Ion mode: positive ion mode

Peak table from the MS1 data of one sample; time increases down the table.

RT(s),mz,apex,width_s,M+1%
244,452.239,1.2e1,3,-
244,621.062,1.1e1,5,-
244,592.618,3.3e1,2,-
244,667.083,3.1e1,3,-
244,593.606,2.0e1,3,-
245,1151.285,4.2e1,2,-
245,603.099,2.5e1,3,-
245,310.535,1.0e1,3,-
246,436.013,3.6e1,4,-
246,701.084,2.8e1,2,-
247,293.069,2.5e1,4,-
248,156.965,1.0e1,5,-
248,758.215,8.1e0,3,-
249,592.275,1.2e1,3,-
249,159.969,1.1e1,4,-
249,757.202,1.3e1,3,-
250,186.956,2.4e1,4,-
250,774.201,2.2e1,3,-
250,145.934,1.2e1,5,-
250,664.076,7.1e0,6,-
250,130.968,5.2e1,13,-
250,110.016,1.1e1,7,-
251,568.168,2.5e1,5,-
251,143.965,7.1e0,5,-
251,619.077,1.4e1,5,-
252,128.951,3.6e1,10,-
252,186.959,3.0e1,10,-
254,156.967,8.1e0,4,-
255,158.001,2.8e1,9,-
255,102.014,1.2e1,8,-
255,114.973,1.1e1,4,-
255,112.018,1.2e1,6,-
256,141.959,4.4e1,5,-
256,112.959,1.3e1,7,-
258,1245.251,2.7e1,3,-
258,946.646,1.0e1,3,-
259,633.136,2.2e1,4,-
260,112.957,9.1e0,4,-
260,612.159,9.1e0,4,-
261,143.958,8.1e0,5,-
261,128.951,4.6e1,11,-
261,130.011,1.4e1,4,-
262,102.091,1.1e1,5,-
262,111.986,1.3e1,9,-
263,100.507,9.9e0,8,-
263,156.963,7.1e0,6,-
263,141.957,5.3e1,3,-
263,115.967,1.2e1,4,-
264,158.007,3.1e1,13,-
264,756.184,3.0e1,3,-
264,536.228,3.6e1,3,-
264,771.207,2.4e1,3,-
264,1435.286,1.6e1,3,-
265,179.067,3.5e1,4,-
265,802.200,1.7e1,3,-
265,791.201,5.1e1,4,-
265,819.194,4.6e1,3,-
266,1411.378,3.5e1,2,-
266,559.047,2.8e1,3,-
266,786.187,2.1e1,3,-
266,1464.300,2.1e1,3,-
266,110.019,1.3e1,14,-
266,130.006,1.1e1,4,-
266,841.109,5.1e1,3,-
266,840.106,2.7e1,5,-
266,421.060,1.2e1,4,-
266,724.083,9.1e0,3,-
267,535.149,5.7e1,4,-
267,820.178,1.6e1,3,-
267,143.038,9.1e0,5,-
268,366.007,7.1e0,4,-
268,115.963,1.3e1,5,-
269,128.953,4.8e1,15,-
269,130.010,1.6e1,5,-
269,171.997,1.2e1,6,-
269,171.992,7.1e0,4,-
270,611.157,1.8e1,9,-
270,100.508,1.3e1,4,-
270,139.985,1.0e1,5,-
271,182.982,1.0e1,4,-
271,155.037,6.9e0,6,-
271,596.173,3.8e1,7,-
271,801.219,3.6e1,3,-
271,115.968,1.2e1,4,-
271,112.968,8.9e0,4,-
272,141.961,4.2e1,10,-
272,130.008,1.3e1,5,-
273,565.159,1.6e1,4,-
273,102.090,1.1e1,15,-
273,114.970,1.2e1,7,-
273,111.519,7.7e0,3,-
274,141.958,4.3e1,4,-
274,158.004,3.3e1,15,-
274,102.011,1.6e1,3,-
274,110.014,9.3e0,4,-
275,593.127,7.1e0,5,-
276,186.959,3.2e1,7,-
276,788.219,2.4e1,3,-
276,115.963,1.5e1,5,-
277,169.979,1.5e1,4,-
277,102.015,1.7e1,20,-
277,110.022,1.3e1,11,-
278,347.174,2.7e1,4,-
278,130.005,2.1e1,5,-
278,100.507,8.1e0,5,-
280,156.961,7.1e0,9,-
281,593.155,2.8e1,4,-
282,149.030,7.1e0,3,-
283,375.011,1.6e1,4,-
283,142.964,7.1e0,5,-
283,114.968,1.1e1,3,-
284,130.971,4.6e1,6,-
285,141.962,4.4e1,4,-
285,625.178,1.8e1,7,-
286,112.017,1.4e1,9,-
286,115.964,1.5e1,6,-
286,182.991,1.2e1,5,-
286,126.956,7.1e0,3,-
287,111.988,2.0e1,4,-
288,787.198,1.1e1,3,-
289,111.520,6.1e0,3,-
289,102.095,1.4e1,3,-
289,110.019,1.3e1,9,-
289,143.961,1.1e1,6,-
290,595.177,2.2e1,5,-
290,207.071,1.6e1,3,-
290,758.015,2.6e1,2,-
291,141.962,3.9e1,4,-
291,778.096,8.1e0,4,-
292,147.044,5.7e1,3,-
292,678.090,3.5e1,5,-
292,375.005,3.1e1,3,-
292,165.056,1.8e1,3,-
292,211.140,1.1e1,4,-
292,143.036,7.1e0,6,-
292,795.137,3.1e1,4,-
292,833.206,3.0e1,4,-
292,812.666,2.6e1,3,-
292,803.915,2.1e1,4,-
293,870.123,1.2e1,3,-
293,115.966,1.1e1,7,-
293,793.190,4.3e1,4,-
293,1596.346,1.9e1,4,-
293,773.881,1.7e1,6,-
293,112.958,8.1e0,3,-
293,651.076,6.1e0,5,-
294,648.067,3.0e1,5,-
294,414.063,1.5e1,4,-
294,100.505,8.1e0,4,-
294,648.081,3.0e1,3,-
295,117.935,1.0e1,3,-
296,171.151,6.1e0,6,-
296,111.987,1.8e1,3,-
296,130.007,1.7e1,13,-
297,624.268,1.6e1,4,-
297,158.005,3.2e1,6,-
297,321.070,1.2e1,4,-
299,128.954,4.9e1,3,-
299,112.015,1.9e1,3,-
299,236.936,8.0e0,5,-
300,112.957,9.1e0,4,-
300,145.937,1.7e1,7,-
301,186.957,4.1e1,6,-
301,100.512,8.8e0,5,-
301,595.157,1.6e1,7,-
301,114.974,9.9e0,7,-
302,111.987,1.8e1,4,-
302,171.995,1.3e1,6,-
303,111.019,4.7e1,45,-
303,158.001,3.1e1,8,-
303,143.037,7.1e0,5,-
304,112.959,2.0e1,7,-
304,331.080,1.1e1,6,-
304,655.190,3.7e1,4,-
304,111.984,1.7e1,3,-
304,154.997,1.6e1,3,-
304,159.961,1.1e1,9,-
305,143.965,1.1e1,2,-
305,186.961,4.4e1,4,-
305,102.094,1.0e1,6,-
305,348.074,8.9e0,5,-
305,100.506,6.1e0,5,-
306,128.952,4.6e1,8,-
306,112.017,1.6e1,8,-
306,130.010,1.6e1,6,-
306,463.143,6.1e0,4,-
306,509.122,2.9e1,2,-
306,115.969,1.7e1,8,-
307,552.263,2.2e1,6,-
307,627.179,2.1e1,3,-
307,159.969,1.8e1,3,-
307,117.946,1.1e1,4,-
308,351.075,8.7e0,5,-
308,744.223,8.1e0,3,-
309,787.197,2.5e1,4,-
309,182.976,1.5e1,4,-
310,110.018,1.8e1,8,-
311,158.005,3.8e1,9,-
311,102.091,1.0e1,4,-
311,145.924,9.1e0,6,-
311,236.944,8.1e0,4,-
313,112.013,2.0e1,5,-
313,111.986,1.5e1,5,-
313,114.965,8.1e0,6,-
314,209.154,2.3e1,3,-
314,154.992,1.5e1,3,-
314,102.021,1.4e1,5,-
314,186.957,3.6e1,9,-
314,786.216,1.5e1,4,-
314,156.968,1.2e1,4,-
314,117.932,7.1e0,3,-
315,100.510,1.4e1,8,-
315,143.961,9.1e0,11,-
315,288.999,8.1e0,3,-
315,452.012,1.1e1,3,-
316,111.520,7.1e0,9,-
316,128.951,4.4e1,5,-
316,258.889,1.0e1,3,-
316,143.039,9.1e0,7,-
317,891.171,2.7e1,5,-
317,171.994,1.1e1,4,-
318,592.053,5.3e1,3,-
318,829.167,4.7e1,6,-
318,633.087,2.1e1,4,-
318,876.120,1.0e1,2,-
319,496.137,5.0e1,4,-
319,829.178,4.6e1,3,-
319,1530.274,2.0e1,3,-
319,758.210,1.7e1,4,-
319,1007.235,1.1e1,4,-
319,522.244,5.8e1,3,32
319,589.085,2.5e1,4,-
319,139.022,7.1e0,7,-
321,507.109,2.8e1,2,-
321,469.044,1.3e1,4,-
321,110.018,1.7e1,5,-
321,215.181,9.1e0,3,-
323,186.954,3.3e1,6,-
323,159.974,1.0e1,6,-
324,835.282,2.1e1,5,-
324,521.236,1.3e1,5,-
324,145.935,1.3e1,8,-
324,102.094,8.9e0,5,-
324,126.967,7.1e0,5,-
325,186.960,3.9e1,8,-
326,171.999,1.6e1,3,-
326,117.935,6.1e0,4,-
326,115.962,1.7e1,6,-
327,112.018,2.2e1,17,-
327,111.987,1.6e1,3,-
327,100.511,1.4e1,5,-
327,158.005,3.3e1,10,-
329,130.010,1.9e1,7,-
329,115.966,1.7e1,11,-
330,744.194,4.6e1,3,-
330,102.013,1.9e1,15,-
332,514.145,2.0e1,3,-
332,771.223,1.6e1,5,-
333,721.222,4.1e1,3,-
333,516.159,3.9e1,2,-
333,111.522,6.1e0,8,-
333,754.244,4.3e1,4,-
333,142.964,6.5e0,3,-
334,184.975,7.1e0,4,-
334,835.258,2.6e1,4,-
334,156.966,9.1e0,4,-
335,433.237,1.7e1,4,-
335,130.009,1.4e1,4,-
336,158.002,2.8e1,6,-
336,110.017,1.9e1,12,-
337,130.967,5.8e1,42,-
337,187.967,7.1e0,2,-
338,186.958,4.2e1,11,-
338,111.983,2.1e1,8,-
339,719.221,4.8e1,3,33
339,659.208,4.4e1,3,-
339,158.006,3.7e1,4,-
339,719.209,4.6e1,3,34
342,110.021,1.7e1,7,-
343,158.001,2.9e1,3,-
343,159.974,1.6e1,4,-
343,691.216,3.5e1,2,-
343,117.933,8.1e0,5,-
345,128.951,5.7e1,12,-
345,141.960,5.4e1,63,-
345,493.133,1.4e1,3,-
345,771.215,4.3e1,4,-
347,213.151,5.4e1,3,-
347,100.510,1.2e1,4,-
348,110.018,2.2e1,7,-
349,412.037,2.3e1,2,-
349,186.957,4.2e1,19,-
350,579.137,4.7e1,4,41
350,130.007,1.9e1,11,-
350,102.089,8.1e0,9,-
351,182.971,1.7e1,7,-
352,139.984,9.6e0,5,-
352,112.952,9.1e0,4,-
352,331.078,7.1e0,3,-
353,111.519,8.1e0,7,-
353,113.018,6.1e0,4,-
354,149.954,1.3e1,8,-
354,110.018,1.9e1,7,-
354,171.155,1.2e1,5,-
355,130.011,1.7e1,7,-
355,102.015,1.5e1,11,-
355,171.995,9.1e0,6,-
355,169.973,1.6e1,6,-
355,1051.924,6.1e0,6,-
356,139.039,3.1e1,3,-
356,115.965,2.3e1,19,-
356,121.025,1.4e1,5,-
357,112.018,2.3e1,3,-
358,111.988,1.8e1,5,-
359,145.936,1.5e1,3,-
359,1281.472,1.3e1,3,-
359,171.991,1.3e1,4,-
359,102.090,8.1e0,8,-
359,925.064,1.3e1,4,-
360,100.511,1.1e1,10,-
361,130.015,1.6e1,5,-
362,143.961,1.1e1,12,-
362,186.962,4.5e1,4,-
363,158.005,3.0e1,10,-
363,114.969,1.2e1,7,-
363,699.180,5.5e1,4,-
363,112.016,2.4e1,5,-
363,159.968,1.2e1,4,-
364,112.960,1.6e1,4,-
364,1123.075,1.2e1,4,-
364,111.982,1.7e1,9,-
365,659.188,4.1e1,4,-
365,130.008,2.0e1,10,-
366,100.508,1.2e1,7,-
366,154.987,2.0e1,7,-
366,184.983,8.1e0,5,-
367,186.956,3.9e1,3,-
367,145.934,1.7e1,6,-
368,112.018,2.5e1,5,-
368,141.962,4.2e1,11,-
368,102.093,1.1e1,4,-
369,331.075,1.3e1,7,-
370,102.019,1.3e1,5,-
371,115.969,1.8e1,6,-
371,114.972,1.3e1,10,-
372,111.985,2.1e1,8,-
372,156.975,8.6e0,4,-
372,169.981,1.9e1,5,-
372,115.966,1.8e1,7,-
373,149.958,1.0e1,5,-
374,186.960,4.7e1,8,-
374,236.945,9.1e0,5,-
374,143.957,1.0e1,6,-
375,128.953,5.5e1,28,-
376,158.002,3.1e1,12,-
377,113.014,9.1e0,7,-
377,1464.184,6.1e0,5,-
379,154.989,1.7e1,4,-
380,186.956,4.1e1,6,-
380,117.934,9.1e0,3,-
381,612.187,9.1e0,4,-
381,669.181,3.1e1,3,-
381,100.509,1.7e1,4,-
382,130.012,1.7e1,4,-
382,112.956,1.0e1,5,-
382,143.968,9.1e0,3,-
383,139.982,1.5e1,5,-
383,114.973,1.7e1,4,-
384,140.992,9.6e0,6,-
384,778.234,2.9e1,3,49
384,115.962,2.0e1,9,-
385,743.187,1.6e1,3,-
385,149.960,7.1e0,5,-
385,832.170,1.5e1,4,-
386,182.986,1.4e1,5,-
386,102.094,1.1e1,4,-
388,145.928,1.5e1,9,-
388,159.962,1.4e1,5,-
389,158.003,3.4e1,4,-
389,111.521,9.1e0,7,-
389,100.508,1.3e1,7,-
391,111.985,2.6e1,9,-
391,102.012,1.2e1,4,-
391,117.934,8.2e0,3,-
392,171.991,1.4e1,11,-
392,169.976,1.3e1,7,-
392,102.090,9.1e0,7,-
393,115.968,1.7e1,5,-
393,113.018,6.1e0,7,-
394,141.962,5.4e1,11,-
394,100.510,1.2e1,6,-
394,176.973,7.1e0,5,-
395,186.960,4.6e1,9,-
395,111.517,1.2e1,5,-
396,159.968,1.2e1,8,-
396,114.973,1.2e1,6,-
397,158.005,3.2e1,17,-
397,550.310,1.2e1,3,-
398,156.976,1.1e1,5,-
399,111.984,2.5e1,5,-
